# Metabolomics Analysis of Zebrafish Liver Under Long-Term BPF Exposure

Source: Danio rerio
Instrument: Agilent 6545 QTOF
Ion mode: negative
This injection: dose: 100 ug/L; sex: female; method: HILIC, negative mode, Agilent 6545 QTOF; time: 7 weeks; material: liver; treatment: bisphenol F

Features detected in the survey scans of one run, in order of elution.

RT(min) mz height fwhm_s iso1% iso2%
6.91 194.9 4.0e2 5 - -
6.91 185.1 4.0e2 6 - -
6.91 143.1 3.6e2 30 - -
6.91 83.0 3.5e2 13 - -
6.96 101.1 3.1e2 10 - -
6.96 157.1 3.0e2 30 - -
6.98 121.0 2.7e2 4 - -
7.01 280.0 3.8e2 6 - -
7.01 427.1 3.4e2 5 - -
7.11 105.9 4.0e2 38 - -
7.13 351.1 4.0e2 4 - -
7.15 166.1 3.9e2 21 - -
7.16 360.0 4.1e2 5 - -
7.18 177.0 3.5e2 13 - -
7.20 173.0 2.9e2 7 - -
7.20 96.0 2.7e2 12 - -
7.21 121.0 2.5e2 12 - -
7.38 538.1 3.9e2 5 - -
7.43 383.1 4.2e2 15 - -
7.43 930.2 2.8e2 5 - -
7.44 613.1 3.3e2 5 - -
7.44 77.0 3.1e2 16 - -
7.46 220.0 3.9e2 6 - -
7.46 549.2 3.5e2 14 - -
7.49 699.1 3.4e2 5 - -
7.51 327.0 4.1e2 6 - -
7.54 390.9 3.1e2 4 - -
7.56 115.1 4.0e2 42 - -
7.56 176.9 3.6e2 9 - -
7.56 166.1 2.9e2 12 - -
7.59 322.0 3.9e2 4 - -
7.59 81.0 3.4e2 43 - -
7.63 254.9 3.4e2 10 - -
7.71 306.1 3.2e2 6 - -
7.71 175.0 3.1e2 13 - -
7.78 387.0 3.4e2 6 - -
7.78 560.9 2.9e2 8 - -
8.01 209.0 4.1e2 10 - -
8.11 766.0 3.1e2 5 - -
8.11 121.0 2.9e2 10 - -
8.14 143.9 2.9e2 16 - -
8.19 250.0 3.7e2 5 - -
8.21 129.0 3.9e2 7 - -
8.21 166.1 2.7e2 9 - -
8.22 742.1 3.9e2 4 - -
8.22 157.1 3.0e2 6 - -
8.26 175.0 2.4e2 10 - -
8.31 372.0 4.0e2 4 - -
8.31 115.1 3.4e2 10 - -
8.39 77.0 4.1e2 56 - -
8.39 81.0 3.3e2 8 - -
8.39 147.0 2.3e2 17 - -
8.46 293.2 3.4e2 4 - -
8.46 166.1 2.7e2 5 - -
8.49 175.0 3.4e2 5 - -
8.57 191.0 3.6e2 5 - -
8.59 305.6 3.5e2 4 - -
8.67 143.1 2.6e2 6 - -
8.70 115.1 4.0e2 30 - -
8.72 97.0 3.8e2 7 - -
8.72 96.0 3.5e2 43 - -
8.80 157.1 2.7e2 10 - -
8.85 167.0 4.2e2 8 - -
8.90 97.0 2.9e2 9 - -
9.00 292.8 3.3e2 4 - -
9.04 282.9 4.0e2 9 - -
9.07 140.9 3.2e2 10 - -
9.09 244.9 3.8e2 6 - -
9.09 123.9 3.2e2 7 - -
9.09 184.9 3.0e2 8 - -
9.10 85.0 4.2e2 12 - -
9.30 522.0 3.1e2 9 - -
9.33 115.1 3.6e2 80 - -
9.45 302.1 4.1e2 6 - -
9.47 166.1 2.5e2 7 - -
9.52 188.9 2.6e2 7 - -
9.52 107.9 2.4e2 5 - -
9.55 97.0 3.4e2 33 - -
9.57 133.0 3.0e2 19 - -
9.78 188.9 2.7e2 7 - -
9.85 157.1 3.0e2 10 - -
9.96 154.9 4.0e2 70 - -
10.01 560.9 3.1e2 10 - -
10.11 238.9 3.3e2 7 - -
10.23 97.0 3.3e2 19 - -
10.28 97.0 3.2e2 14 - -
10.36 339.9 4.0e2 178 - -
10.36 85.0 2.4e2 4 - -
10.38 560.9 2.7e2 11 - -
10.43 283.3 3.7e2 214 - -
10.78 157.1 2.5e2 13 - -
10.88 293.2 3.5e2 67 - -
11.01 116.9 3.6e2 11 - -
11.01 97.0 2.9e2 9 - -
11.21 560.9 2.4e2 6 - -
11.39 143.1 2.9e2 6 - -
11.46 107.9 2.7e2 13 - -
11.47 194.9 3.8e2 38 - -
11.52 116.9 3.6e2 26 - -
11.56 115.1 3.0e2 7 - -
11.64 250.0 2.9e2 25 - -
11.74 89.0 3.9e2 145 - -
11.89 250.0 3.0e2 7 - -
11.89 293.2 2.6e2 6 - -
12.00 560.9 2.5e2 13 - -
12.12 293.2 2.4e2 7 - -
12.14 234.9 2.8e2 10 - -
12.14 96.0 2.7e2 10 - -
12.48 115.1 3.1e2 24 - -
12.55 339.9 3.3e2 35 - -
12.58 107.9 2.5e2 8 - -
12.65 123.9 2.6e2 8 - -
12.67 77.0 3.9e2 19 - -
12.90 77.0 3.1e2 13 - -
13.08 293.2 3.3e2 10 - -
13.10 234.9 2.6e2 10 - -
13.11 339.9 3.1e2 9 - -
13.16 115.1 3.2e2 19 - -
13.20 77.0 3.2e2 19 - -
13.21 293.2 2.4e2 9 - -
13.25 133.0 3.2e2 15 - -
13.71 234.9 3.7e2 38 - -
14.14 133.0 2.5e2 5 - -
14.16 283.3 3.3e2 14 - -
14.47 283.3 3.2e2 37 - -
14.51 96.0 3.2e2 11 - -
15.35 123.9 3.7e2 37 - -
15.40 283.3 3.1e2 8 - -
15.62 293.2 3.1e2 14 - -
15.82 123.9 3.3e2 27 - -
15.92 96.0 3.9e2 12 - -
15.95 293.2 3.8e2 16 - -
16.00 107.9 3.9e2 5 - -
16.02 85.0 3.0e2 5 - -
16.10 325.0 2.7e2 24 - -
16.28 183.0 3.2e2 30 - -
16.38 196.0 3.4e2 63 - -
16.65 85.0 3.2e2 16 - -
16.65 325.0 3.1e2 14 - -
16.75 183.0 3.0e2 10 - -
16.82 281.0 3.5e2 57 - -
16.87 491.0 3.5e2 73 - -
16.90 325.0 3.0e2 7 - -
16.90 95.0 2.5e2 9 - -
16.95 246.0 3.0e2 32 - -
17.22 246.0 3.1e2 10 - -
17.35 196.0 3.3e2 11 - -
17.40 85.0 4.0e2 24 - -
17.48 325.0 3.3e2 28 - -
17.55 957.0 2.5e2 10 - -
17.60 196.0 2.9e2 22 - -
17.65 325.0 3.0e2 15 - -
17.65 265.0 2.6e2 10 - -
17.83 85.0 3.5e2 15 - -
18.13 85.0 3.0e2 20 - -
18.15 196.0 3.2e2 25 - -
18.17 325.0 3.1e2 47 - -
18.23 491.0 3.3e2 59 - -
18.37 95.0 3.1e2 34 - -
18.59 281.0 4.0e2 243 - -
18.84 246.0 2.7e2 13 - -
18.89 196.0 3.4e2 18 - -
18.97 491.0 3.0e2 22 - -
19.04 325.0 3.1e2 17 - -
19.17 246.0 2.9e2 12 - -
19.22 957.0 2.5e2 14 - -
19.24 95.0 3.1e2 15 - -
19.32 129.0 3.2e2 9 - -
19.35 183.0 2.8e2 6 - -
19.39 246.0 3.3e2 20 - -
19.44 196.0 3.2e2 57 - -
19.45 325.0 2.8e2 15 - -
19.52 491.0 2.9e2 46 - -
19.52 129.0 2.7e2 7 - -
19.84 95.0 3.1e2 32 - -
19.89 85.0 3.5e2 73 - -
19.90 129.0 2.8e2 9 - -
19.99 491.0 3.4e2 32 - -
20.04 246.0 3.6e2 34 - -
20.05 95.0 3.2e2 12 - -
20.15 325.0 3.0e2 10 - -
20.32 325.0 3.1e2 9 - -
20.54 196.0 2.9e2 24 - -
20.69 491.0 2.6e2 11 - -
20.72 129.0 3.0e2 18 - -
20.82 495.0 2.6e2 11 - -
20.82 183.0 2.4e2 7 - -
20.97 196.0 3.4e2 30 - -
21.10 246.0 3.2e2 6 - -
21.17 85.0 3.5e2 38 - -
21.22 491.0 3.6e2 34 - -
21.30 95.0 3.5e2 48 - -
21.39 196.0 3.7e2 30 - -
21.52 325.0 3.5e2 10 - -
21.60 129.0 2.9e2 23 - -
21.76 95.0 2.8e2 11 - -
21.77 85.0 3.0e2 12 - -
21.79 246.0 3.3e2 19 - -
21.92 491.0 3.8e2 26 - -
21.97 85.0 4.1e2 9 - -
